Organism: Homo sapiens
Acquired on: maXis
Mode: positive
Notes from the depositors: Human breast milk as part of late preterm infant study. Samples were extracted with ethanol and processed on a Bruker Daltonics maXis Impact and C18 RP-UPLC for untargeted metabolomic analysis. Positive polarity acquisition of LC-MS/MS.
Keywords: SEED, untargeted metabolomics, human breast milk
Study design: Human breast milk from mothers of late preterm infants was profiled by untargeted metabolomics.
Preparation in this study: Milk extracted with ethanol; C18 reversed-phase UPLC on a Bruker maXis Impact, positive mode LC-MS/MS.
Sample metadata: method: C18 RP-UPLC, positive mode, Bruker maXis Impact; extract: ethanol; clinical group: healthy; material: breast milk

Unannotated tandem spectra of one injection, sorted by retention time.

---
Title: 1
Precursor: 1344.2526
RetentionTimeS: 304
moz: [438.2366, 439.2399, 323.1731, 226.1199, 436.2579, 341.1832, 399.2252, 286.1410, 381.2156, 624.3720, 1059.6241, 268.1307, 511.2913, 440.2440, 551.3204, 1060.6259, 371.2315, 1293.0502, 1292.7139, 1061.6091, 327.1670, 1293.3938, 946.5371, 625.3745, 697.3712, 507.2269, 598.3031, 905.4363]
intensity: [100, 25, 14, 11, 8, 8, 7, 7, 6, 6, 6, 5, 5, 5, 4, 4, 4, 4, 3, 3, 3, 3, 3, 3, 2, 2, 2, 2]

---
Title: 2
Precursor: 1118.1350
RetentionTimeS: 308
moz: [226.1196, 410.2414, 584.3092, 340.1622, 566.3323, 453.2473, 268.1668, 584.8118, 227.1772, 211.1451, 1072.6143, 889.5518, 683.3771, 473.2463, 733.4286, 169.0993, 367.2364, 862.4727, 183.1501, 244.1664, 682.3695, 682.8801, 621.8671, 318.1473, 671.3949, 120.0804, 776.4658, 671.9020]
intensity: [100, 74, 73, 72, 72, 59, 51, 48, 47, 43, 42, 42, 39, 38, 38, 37, 36, 35, 35, 34, 34, 34, 32, 31, 29, 28, 28, 28]

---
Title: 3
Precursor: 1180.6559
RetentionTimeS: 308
moz: [360.1970, 286.1405, 226.1203, 399.2242, 211.1444, 381.2142, 1180.6572, 183.1490, 268.1313, 371.2310, 436.2565, 361.2037, 341.1834, 382.2181, 470.2453, 488.2516, 185.0922, 323.1729, 507.2296, 452.2875, 339.2001, 263.1467, 511.2965, 342.1868, 198.1243, 287.1449, 624.3777, 1059.6300]
intensity: [100, 39, 38, 32, 32, 30, 28, 26, 25, 18, 16, 15, 13, 12, 11, 11, 10, 10, 9, 9, 9, 9, 8, 8, 7, 7, 7, 7]

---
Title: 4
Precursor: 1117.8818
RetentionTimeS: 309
moz: [226.1201, 340.1627, 410.2429, 584.3094, 566.3302, 268.1664, 453.2474, 733.4312, 244.1651, 682.3674, 584.8099, 1072.6085, 367.2354, 473.2429, 889.5539, 227.1762, 776.4684, 683.3786, 169.0982, 862.4769, 211.1455, 282.1827, 318.1454, 390.2397, 682.8702, 1052.0796, 621.8674, 578.3067]
intensity: [100, 95, 82, 74, 70, 69, 68, 46, 46, 45, 45, 45, 44, 44, 43, 42, 40, 36, 34, 34, 34, 33, 33, 31, 28, 27, 27, 26]

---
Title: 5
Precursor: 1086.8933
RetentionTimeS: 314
moz: [226.1188, 399.2270, 286.1418, 183.1511, 381.2165, 268.1314, 436.2575, 624.3730, 211.1452, 323.1728, 511.2905, 327.1685, 371.2301, 1060.5892, 354.1790, 598.3059, 198.1255, 101.0724, 470.2466, 862.4825, 697.3730, 507.2198, 408.2599, 980.5535, 572.3344, 257.1251, 625.3750, 604.3377]
intensity: [100, 64, 59, 56, 51, 50, 48, 46, 44, 38, 34, 27, 25, 25, 24, 24, 22, 22, 22, 20, 20, 19, 18, 18, 17, 16, 16, 16]

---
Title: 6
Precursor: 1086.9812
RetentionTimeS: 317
moz: [226.1194, 381.2138, 268.1314, 286.1408, 436.2574, 183.1506, 624.3735, 399.2261, 511.2892, 323.1718, 211.1443, 327.1698, 453.2469, 354.1786, 572.3311, 371.2310, 697.3687, 470.2459, 1060.5980, 101.0699, 598.3022, 1059.6266, 862.4849, 339.2024, 325.1875, 382.2213, 784.9554, 408.2612]
intensity: [100, 85, 80, 67, 66, 65, 59, 53, 47, 46, 42, 40, 37, 32, 32, 30, 29, 29, 29, 28, 26, 23, 21, 21, 20, 20, 20, 19]

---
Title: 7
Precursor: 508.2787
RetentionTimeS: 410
moz: [184.0745, 104.1075, 125.0009, 167.9818, 447.2250, 105.1106, 365.3079, 185.0749, 184.0363]
intensity: [100, 47, 18, 10, 10, 9, 6, 6, 5]

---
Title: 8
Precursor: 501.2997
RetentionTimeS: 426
moz: [461.2659, 341.3073, 462.2673, 195.0030, 443.2541, 120.9671, 381.2936, 145.9984]
intensity: [100, 29, 15, 12, 10, 8, 4, 3]

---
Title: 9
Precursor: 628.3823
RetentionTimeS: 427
moz: [341.3062, 574.3538, 342.3083, 234.0541, 136.0751, 556.3380, 154.0853, 625.0349, 575.3522, 172.0947, 308.0875, 137.0757]
intensity: [100, 35, 33, 28, 23, 22, 17, 16, 14, 8, 8, 5]

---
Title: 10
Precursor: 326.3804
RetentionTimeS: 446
moz: [326.3787, 186.2213]
intensity: [100, 20]

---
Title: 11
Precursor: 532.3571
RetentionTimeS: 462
moz: [375.1741, 431.2323, 376.1793, 487.2998, 488.3047, 395.3544]
intensity: [100, 30, 25, 23, 19, 17]

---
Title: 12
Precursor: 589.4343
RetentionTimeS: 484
moz: [589.4299, 558.0156, 308.1199, 586.0463]
intensity: [100, 4, 4, 3]
